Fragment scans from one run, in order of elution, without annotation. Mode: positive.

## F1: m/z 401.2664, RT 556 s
121.060 [53],
126.033 [61],
159.082 [43],
163.127 [57],
165.000 [49],
171.149 [47],
201.129 [43],
209.150 [65],
215.095 [51],
227.041 [55],
233.146 [76],
249.180 [70],
257.225 [43],
263.240 [49],
272.339 [65],
276.205 [43],
339.248 [49],
397.374 [68],
399.276 [151],
399.313 [507],
399.465 [63],
401.272 [1000]

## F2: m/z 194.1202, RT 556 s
115.072 [103],
135.046 [168],
165.119 [82],
194.120 [1000]

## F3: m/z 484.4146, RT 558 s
165.101 [10],
169.101 [9],
190.124 [12],
196.135 [23],
208.137 [69],
209.144 [11],
222.153 [28],
234.087 [17],
235.097 [11],
277.186 [11],
283.175 [13],
292.199 [12],
313.278 [13],
343.222 [10],
465.269 [12],
465.377 [18],
481.287 [23],
481.367 [153],
482.269 [15],
482.363 [77],
482.396 [90],
484.415 [1000]

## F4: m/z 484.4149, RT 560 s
182.120 [16],
190.125 [14],
191.128 [16],
206.096 [18],
208.136 [58],
222.153 [15],
229.197 [22],
233.090 [17],
234.092 [17],
283.181 [36],
290.235 [14],
309.187 [17],
321.731 [14],
337.208 [18],
370.102 [15],
463.305 [15],
465.397 [18],
475.758 [17],
481.366 [147],
482.292 [21],
482.373 [141],
484.415 [1000]

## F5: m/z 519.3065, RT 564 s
79.052 [54],
115.042 [53],
158.994 [47],
167.025 [46],
171.116 [57],
176.993 [89],
184.077 [46],
195.004 [62],
195.142 [49],
333.174 [50],
337.205 [47],
365.271 [44],
436.413 [44],
445.774 [52],
452.264 [56],
480.283 [90],
501.368 [77],
516.318 [87],
516.389 [69],
517.344 [172],
517.385 [122],
519.304 [1000]

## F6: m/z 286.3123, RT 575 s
85.103 [63],
95.087 [45],
122.061 [90],
138.135 [66],
139.011 [63],
140.001 [75],
173.099 [96],
176.949 [84],
189.014 [75],
191.174 [75],
246.974 [87],
248.090 [81],
279.193 [107],
286.311 [1000]

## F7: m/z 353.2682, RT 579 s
83.084 [36],
90.052 [61],
117.072 [62],
123.113 [36],
149.023 [59],
161.026 [42],
169.166 [39],
184.072 [50],
193.163 [41],
245.222 [51],
249.202 [36],
263.240 [39],
270.151 [45],
309.152 [39],
311.188 [36],
331.220 [44],
332.315 [44],
335.206 [42],
341.726 [56],
351.220 [79],
351.262 [151],
353.266 [1000]

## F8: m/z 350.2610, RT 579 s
81.064 [158],
85.100 [220],
91.053 [215],
96.097 [148],
109.101 [153],
122.105 [153],
167.024 [330],
206.195 [172],
220.151 [134],
239.236 [239],
252.129 [153],
295.195 [201],
295.734 [144],
302.961 [167],
303.204 [148],
313.218 [148],
313.279 [263],
315.215 [139],
331.218 [483],
332.217 [225],
348.257 [526],
350.256 [1000]

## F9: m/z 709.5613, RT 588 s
349.276 [33],
350.276 [29],
351.251 [36],
353.268 [1000],
354.270 [157],
376.275 [31],
379.284 [736],
380.286 [198],
381.287 [30],
707.511 [28]

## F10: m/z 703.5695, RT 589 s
125.000 [52],
140.070 [25],
184.074 [1000],
185.079 [41],
343.198 [39],
344.205 [59],
345.201 [27],
345.241 [304],
346.251 [99],
347.257 [42],
349.273 [198],
350.284 [39],
353.267 [46],
376.272 [33],
377.266 [30],
379.287 [33],
602.476 [32],
700.448 [34],
700.491 [68],
700.539 [25],
701.494 [127],
703.572 [260]

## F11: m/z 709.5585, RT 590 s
185.078 [23],
349.273 [350],
350.214 [33],
350.278 [216],
351.279 [54],
353.267 [694],
354.270 [169],
379.283 [1000],
380.288 [192],
381.287 [35],
706.406 [25],
706.472 [28],
706.519 [32],
707.477 [46]

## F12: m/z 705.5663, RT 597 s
125.000 [23],
184.074 [729],
185.079 [50],
345.245 [38],
346.243 [42],
349.219 [38],
349.273 [1000],
350.275 [172],
351.258 [37],
351.280 [32],
376.272 [40],
379.282 [176],
554.421 [33],
703.421 [25],
703.498 [26],
703.577 [143],
705.564 [23]

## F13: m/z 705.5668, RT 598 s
124.999 [48],
184.075 [614],
185.078 [35],
345.240 [35],
346.249 [49],
347.258 [20],
349.273 [1000],
350.277 [190],
351.288 [35],
376.268 [30],
379.282 [196],
380.290 [30],
702.484 [23],
703.447 [26],
703.574 [182]

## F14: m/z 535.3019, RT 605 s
86.099 [38],
119.083 [65],
120.088 [43],
132.105 [37],
133.104 [28],
159.118 [36],
169.144 [38],
171.139 [39],
195.099 [34],
220.091 [38],
289.213 [26],
322.209 [27],
375.722 [29],
395.250 [28],
417.230 [33],
493.416 [34],
497.297 [28],
532.271 [29],
532.369 [103],
533.372 [200],
533.471 [31],
535.303 [1000]

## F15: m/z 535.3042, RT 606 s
85.099 [69],
119.083 [64],
177.122 [47],
205.868 [50],
233.170 [54],
339.285 [48],
385.265 [47],
406.762 [48],
419.286 [48],
437.360 [48],
475.329 [48],
482.212 [48],
497.291 [48],
515.366 [50],
528.302 [64],
532.270 [47],
532.321 [51],
532.379 [99],
532.407 [78],
533.308 [76],
533.384 [261],
535.303 [1000]

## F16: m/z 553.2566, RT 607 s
143.087 [43],
147.084 [44],
155.812 [38],
159.113 [44],
169.097 [54],
204.136 [44],
244.146 [37],
281.083 [43],
296.213 [39],
322.230 [46],
355.234 [37],
365.364 [44],
376.276 [40],
419.184 [54],
423.673 [37],
427.324 [39],
440.369 [37],
446.387 [38],
486.365 [50],
550.358 [45],
551.331 [76],
553.254 [1000]

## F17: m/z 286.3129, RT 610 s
125.132 [62],
166.101 [87],
174.945 [76],
175.147 [101],
182.958 [83],
202.141 [83],
207.213 [94],
227.162 [76],
257.273 [52],
260.230 [76],
269.033 [118],
284.297 [323],
286.309 [1000]

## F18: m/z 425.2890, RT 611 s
83.085 [9],
109.103 [17],
119.087 [9],
124.124 [11],
137.138 [9],
149.025 [9],
163.112 [14],
165.092 [183],
177.088 [13],
180.013 [14],
189.097 [11],
191.105 [19],
203.105 [13],
205.121 [12],
205.190 [9],
219.140 [18],
303.730 [10],
411.276 [10],
423.282 [12],
423.311 [10],
423.376 [9],
425.289 [1000]

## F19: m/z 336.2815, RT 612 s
75.046 [76],
112.992 [107],
148.064 [56],
187.136 [104],
187.826 [61],
189.877 [81],
193.125 [53],
196.141 [410],
205.147 [308],
205.238 [64],
234.107 [64],
248.183 [66],
257.186 [53],
279.212 [51],
290.257 [76],
299.220 [59],
301.028 [84],
306.284 [64],
315.219 [130],
317.242 [112],
317.299 [132],
336.279 [1000]

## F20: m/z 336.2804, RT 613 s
81.070 [99],
88.950 [102],
100.078 [56],
130.999 [68],
149.021 [120],
178.126 [93],
187.129 [96],
196.144 [463],
203.080 [74],
204.138 [62],
205.148 [370],
217.076 [56],
229.151 [114],
231.094 [68],
238.187 [74],
239.169 [80],
299.225 [56],
311.296 [74],
317.233 [56],
317.293 [65],
319.196 [80],
336.280 [1000]

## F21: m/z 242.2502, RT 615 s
79.054 [81],
85.081 [48],
85.101 [89],
112.029 [109],
134.072 [77],
184.141 [129],
197.123 [105],
206.150 [97],
216.127 [93],
229.171 [77],
239.025 [145],
242.253 [1000]

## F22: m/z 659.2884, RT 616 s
245.030 [18],
285.091 [18],
339.038 [19],
339.289 [353],
340.288 [154],
341.292 [33],
345.210 [31],
346.218 [24],
363.216 [58],
365.248 [18],
374.211 [18],
582.261 [25],
607.484 [18],
639.306 [34],
655.471 [24],
656.369 [20],
656.431 [29],
656.496 [32],
657.386 [41],
657.463 [94],
657.549 [40],
659.291 [1000]

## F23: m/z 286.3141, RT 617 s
85.102 [122],
102.092 [45],
201.168 [57],
202.133 [54],
229.218 [76],
245.128 [48],
256.889 [48],
265.120 [156],
268.279 [51],
284.297 [145],
286.315 [1000]

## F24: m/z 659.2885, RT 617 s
177.916 [15],
227.059 [15],
337.279 [16],
339.192 [32],
339.289 [335],
340.294 [158],
341.292 [38],
345.209 [41],
352.233 [20],
363.221 [31],
427.802 [15],
465.393 [17],
639.317 [30],
641.469 [17],
655.389 [16],
656.402 [19],
656.451 [16],
656.534 [16],
657.398 [56],
657.474 [86],
657.543 [81],
659.286 [1000]

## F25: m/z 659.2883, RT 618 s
157.102 [19],
339.227 [21],
339.289 [684],
340.249 [17],
340.293 [250],
341.298 [54],
345.213 [26],
358.208 [25],
363.223 [26],
364.237 [17],
504.426 [21],
551.341 [18],
622.461 [18],
639.466 [22],
640.320 [25],
656.407 [39],
656.445 [33],
656.496 [18],
656.541 [33],
657.474 [151],
657.543 [50],
659.288 [1000]

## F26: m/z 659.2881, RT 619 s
339.186 [21],
339.231 [22],
339.288 [1000],
340.292 [389],
341.289 [81],
347.261 [24],
657.420 [66],
657.461 [85],
657.544 [38],
659.286 [698]

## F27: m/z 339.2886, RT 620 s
140.999 [7],
167.145 [8],
178.054 [7],
184.080 [7],
186.061 [6],
209.159 [10],
240.152 [7],
243.173 [6],
279.076 [7],
304.379 [8],
307.189 [7],
321.313 [7],
322.257 [6],
330.233 [8],
331.184 [7],
331.218 [16],
332.219 [6],
332.851 [10],
337.170 [6],
337.230 [9],
337.273 [155],
339.289 [1000]

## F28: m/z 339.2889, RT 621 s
79.053 [6],
110.102 [6],
113.094 [6],
123.044 [5],
123.120 [8],
221.227 [5],
279.234 [15],
290.689 [9],
294.236 [8],
295.228 [6],
298.128 [5],
303.711 [6],
305.743 [6],
312.239 [6],
337.143 [9],
337.179 [6],
337.272 [103],
339.288 [1000]

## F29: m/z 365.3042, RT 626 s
85.065 [40],
95.048 [51],
100.073 [33],
157.108 [27],
184.988 [33],
192.173 [38],
193.000 [29],
196.139 [60],
209.137 [86],
219.023 [29],
225.239 [46],
238.197 [32],
265.268 [46],
270.046 [29],
324.216 [29],
325.368 [35],
339.224 [63],
347.167 [38],
347.765 [36],
348.281 [76],
363.279 [163],
365.302 [1000]

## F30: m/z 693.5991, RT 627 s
351.288 [1000],
352.290 [235],
353.298 [25],
363.286 [61],
365.241 [21],
365.303 [551],
366.307 [120],
367.312 [31],
525.427 [20],
690.466 [32],
691.462 [36],
691.509 [35]

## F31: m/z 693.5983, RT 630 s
351.289 [1000],
352.291 [170],
353.297 [22],
363.288 [51],
365.303 [566],
366.302 [93],
691.411 [35],
691.501 [49]

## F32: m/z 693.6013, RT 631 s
351.289 [1000],
352.291 [205],
353.300 [36],
363.287 [57],
364.291 [21],
365.304 [579],
366.305 [133],
381.297 [23],
690.495 [20],
691.425 [22],
691.514 [36]

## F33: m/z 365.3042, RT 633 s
363.288 [302],
365.304 [1000]

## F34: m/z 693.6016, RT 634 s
184.071 [50],
229.051 [29],
244.078 [27],
351.196 [22],
351.287 [1000],
352.292 [267],
353.308 [71],
363.282 [106],
364.290 [40],
365.241 [21],
365.304 [711],
366.307 [189],
367.186 [26],
381.298 [23],
397.168 [20],
413.202 [27],
435.155 [24],
690.481 [39],
691.321 [21],
691.368 [29],
691.431 [64],
691.489 [90]

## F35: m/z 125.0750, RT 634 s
83.060 [1000],
115.960 [448],
116.969 [586]

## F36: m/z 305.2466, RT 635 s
113.060 [111],
123.115 [264],
133.099 [111],
134.991 [120],
135.117 [120],
144.064 [79],
177.168 [88],
213.185 [162],
225.195 [93],
236.177 [56],
266.263 [56],
285.247 [102],
286.120 [74],
291.147 [116],
305.243 [1000]

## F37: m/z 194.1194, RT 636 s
135.044 [476],
152.988 [89],
153.123 [77],
155.047 [101],
168.102 [121],
178.080 [93],
194.121 [1000]

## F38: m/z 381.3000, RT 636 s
123.041 [54],
154.027 [56],
170.002 [58],
174.989 [51],
176.991 [63],
195.182 [61],
225.051 [56],
241.094 [58],
272.060 [59],
280.127 [59],
296.148 [54],
297.133 [79],
337.919 [68],
339.184 [208],
341.184 [144],
357.197 [485],
358.200 [165],
359.186 [195],
379.202 [86],
379.232 [58],
379.291 [104],
381.298 [1000]

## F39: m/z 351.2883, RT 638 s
121.101 [10],
137.105 [9],
207.178 [8],
305.254 [16],
349.180 [15],
349.272 [414],
351.289 [1000]

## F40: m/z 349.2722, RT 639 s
81.033 [13],
95.086 [10],
112.110 [10],
124.085 [10],
173.130 [8],
207.184 [21],
221.054 [9],
226.189 [7],
248.113 [9],
249.184 [6],
254.770 [6],
273.916 [6],
279.229 [11],
287.255 [9],
292.094 [9],
297.229 [6],
305.243 [11],
313.277 [7],
343.250 [11],
347.010 [8],
347.249 [18],
349.272 [1000]

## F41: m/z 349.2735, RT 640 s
139.147 [7],
148.075 [6],
151.153 [10],
175.156 [6],
178.088 [12],
184.980 [12],
201.160 [8],
207.176 [10],
222.029 [19],
241.049 [6],
246.225 [16],
278.103 [10],
284.125 [9],
287.227 [11],
288.235 [12],
303.920 [14],
305.243 [18],
310.315 [6],
332.208 [13],
347.218 [8],
347.255 [24],
349.273 [1000]

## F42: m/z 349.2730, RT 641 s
95.084 [5],
107.085 [6],
132.990 [5],
143.067 [6],
159.044 [8],
173.132 [7],
242.202 [5],
264.274 [7],
267.124 [6],
273.002 [8],
278.204 [7],
292.687 [6],
305.253 [6],
306.112 [7],
320.296 [6],
345.274 [7],
347.190 [6],
347.263 [21],
347.762 [6],
349.272 [1000]

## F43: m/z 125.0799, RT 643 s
80.048 [523],
83.058 [659],
84.044 [500],
102.974 [1000]

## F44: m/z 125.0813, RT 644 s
80.050 [1000],
115.964 [545],
118.968 [500]

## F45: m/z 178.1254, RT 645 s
104.046 [50],
133.028 [41],
135.071 [52],
135.926 [32],
136.085 [75],
155.937 [27],
178.124 [1000]

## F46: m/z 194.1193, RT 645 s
109.098 [68],
135.030 [85],
135.047 [349],
149.112 [137],
153.106 [186],
167.040 [55],
169.968 [81],
194.117 [1000]

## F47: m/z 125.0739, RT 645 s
78.036 [510],
80.046 [1000],
84.041 [510],
84.960 [373],
119.954 [608],
123.098 [784]

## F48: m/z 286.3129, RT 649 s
98.108 [857],
109.098 [821],
125.056 [786],
167.071 [750],
178.168 [964],
244.260 [821],
263.894 [857],
268.174 [786],
279.900 [536],
284.290 [1000]

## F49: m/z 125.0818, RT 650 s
83.062 [87],
125.079 [1000]

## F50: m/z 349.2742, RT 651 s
93.070 [51],
125.134 [86],
175.152 [53],
191.107 [56],
193.958 [51],
197.082 [56],
209.085 [40],
219.054 [61],
220.882 [63],
227.198 [53],
249.995 [56],
256.153 [73],
257.148 [83],
305.252 [76],
321.190 [61],
331.183 [71],
337.184 [116],
347.237 [61],
349.273 [1000]

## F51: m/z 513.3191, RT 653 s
105.032 [60],
151.037 [60],
159.115 [60],
177.127 [62],
193.064 [86],
217.081 [60],
234.087 [255],
235.091 [123],
276.995 [76],
290.186 [89],
371.757 [62],
411.252 [66],
415.304 [62],
419.115 [64],
477.401 [78],
508.016 [64],
510.329 [93],
510.411 [70],
510.452 [93],
510.881 [58],
511.347 [183],
513.315 [1000]

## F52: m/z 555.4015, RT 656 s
131.085 [32],
149.135 [23],
169.016 [23],
204.179 [26],
213.129 [22],
216.145 [22],
223.063 [40],
246.082 [23],
257.259 [24],
273.144 [22],
285.187 [44],
361.319 [26],
371.105 [29],
402.275 [23],
422.320 [27],
435.213 [39],
441.364 [27],
529.493 [29],
552.379 [46],
553.392 [125],
553.864 [49],
555.405 [1000]

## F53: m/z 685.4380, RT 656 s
184.075 [60],
210.208 [47],
233.121 [48],
290.138 [50],
311.175 [57],
333.256 [46],
367.233 [46],
415.156 [47],
487.420 [51],
505.333 [46],
509.448 [51],
526.313 [43],
631.558 [53],
677.828 [48],
682.448 [65],
682.489 [165],
682.552 [118],
682.807 [47],
683.332 [48],
683.485 [114],
683.562 [46],
685.436 [1000]

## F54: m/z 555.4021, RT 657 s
80.950 [44],
86.094 [42],
155.020 [53],
159.113 [58],
193.105 [53],
197.087 [72],
209.155 [44],
223.067 [60],
223.273 [42],
251.075 [48],
264.264 [45],
297.080 [49],
305.166 [45],
333.187 [48],
371.124 [59],
411.266 [46],
537.224 [44],
537.357 [52],
538.012 [53],
553.257 [48],
553.384 [271],
555.403 [1000]

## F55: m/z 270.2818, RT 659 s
85.102 [70],
187.132 [42],
189.004 [51],
254.249 [57],
264.046 [53],
268.265 [110],
270.279 [1000]

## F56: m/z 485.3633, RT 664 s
95.087 [94],
97.101 [84],
140.064 [97],
172.126 [94],
176.154 [87],
205.130 [130],
230.154 [90],
239.247 [87],
263.228 [100],
275.204 [87],
292.986 [84],
314.148 [117],
322.733 [87],
334.315 [94],
347.205 [117],
371.257 [107],
428.376 [90],
464.282 [84],
467.345 [191],
483.353 [358],
483.809 [120],
485.364 [1000]

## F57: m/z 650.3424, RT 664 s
99.083 [87],
144.067 [137],
186.080 [311],
189.122 [90],
200.967 [89],
204.084 [305],
209.135 [105],
255.010 [81],
264.270 [269],
329.256 [87],
366.142 [316],
367.141 [107],
518.487 [102],
527.495 [83],
631.464 [104],
646.493 [211],
647.403 [341],
647.490 [190],
648.385 [105],
648.444 [98],
648.594 [134],
650.339 [1000]

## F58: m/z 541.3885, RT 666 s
95.082 [38],
121.101 [43],
138.081 [43],
167.073 [39],
189.015 [39],
207.099 [38],
235.100 [39],
262.154 [40],
264.275 [43],
282.292 [39],
291.198 [47],
300.201 [44],
300.292 [78],
314.868 [52],
471.303 [39],
483.350 [73],
497.406 [58],
503.387 [67],
516.110 [68],
523.382 [62],
539.336 [354],
541.386 [1000]

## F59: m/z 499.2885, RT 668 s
123.043 [33],
135.124 [32],
145.067 [29],
149.033 [54],
161.032 [29],
163.082 [33],
165.115 [29],
174.990 [28],
202.097 [54],
219.177 [55],
245.236 [35],
268.162 [29],
301.224 [33],
404.190 [30],
443.216 [51],
455.365 [36],
464.123 [29],
476.263 [33],
496.488 [37],
497.356 [86],
497.428 [48],
499.286 [1000]

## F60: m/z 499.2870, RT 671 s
83.084 [96],
134.103 [78],
137.096 [87],
161.136 [72],
168.032 [99],
171.115 [90],
203.149 [75],
219.172 [188],
220.103 [75],
224.035 [87],
234.099 [143],
239.130 [87],
240.161 [96],
260.114 [87],
290.161 [93],
293.093 [96],
297.220 [75],
338.732 [78],
385.284 [96],
497.372 [194],
497.412 [140],
499.286 [1000]

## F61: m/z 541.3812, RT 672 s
110.033 [57],
138.065 [62],
175.080 [77],
187.110 [62],
197.086 [58],
234.093 [69],
235.110 [53],
239.088 [52],
253.164 [64],
265.255 [53],
275.158 [64],
279.234 [55],
300.292 [74],
483.374 [64],
499.278 [64],
505.430 [70],
525.382 [70],
538.390 [69],
538.434 [91],
538.567 [89],
539.337 [460],
541.384 [1000]

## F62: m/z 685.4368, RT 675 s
81.069 [23],
158.989 [20],
201.130 [23],
218.165 [23],
225.042 [25],
241.191 [22],
261.195 [26],
344.232 [38],
349.246 [24],
367.320 [55],
377.343 [22],
379.173 [21],
443.391 [28],
449.321 [20],
527.403 [21],
662.384 [23],
668.510 [28],
682.518 [38],
682.591 [39],
683.320 [30],
683.485 [147],
685.434 [1000]

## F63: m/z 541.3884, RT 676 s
123.040 [34],
123.115 [38],
201.089 [32],
205.040 [33],
217.085 [162],
235.103 [91],
236.104 [35],
237.109 [44],
259.164 [38],
262.160 [34],
264.273 [50],
282.284 [59],
284.298 [37],
290.195 [59],
292.205 [34],
307.200 [33],
332.243 [48],
525.391 [59],
538.327 [35],
539.367 [270],
539.440 [35],
541.386 [1000]

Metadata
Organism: Mus musculus
Instrument: maXis
Study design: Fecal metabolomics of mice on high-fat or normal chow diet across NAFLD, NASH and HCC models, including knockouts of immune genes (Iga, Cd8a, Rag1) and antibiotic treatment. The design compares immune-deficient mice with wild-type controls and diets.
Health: NASH, obese, no b or t cells
Strain: C57Bl/6
Genotype: Rag1 knockout
Time: 11 months
Treatment: high-fat diet
Method: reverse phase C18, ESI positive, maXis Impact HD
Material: feces
Antibiotics: none
Extract: ethanol-water (9:1)
Title: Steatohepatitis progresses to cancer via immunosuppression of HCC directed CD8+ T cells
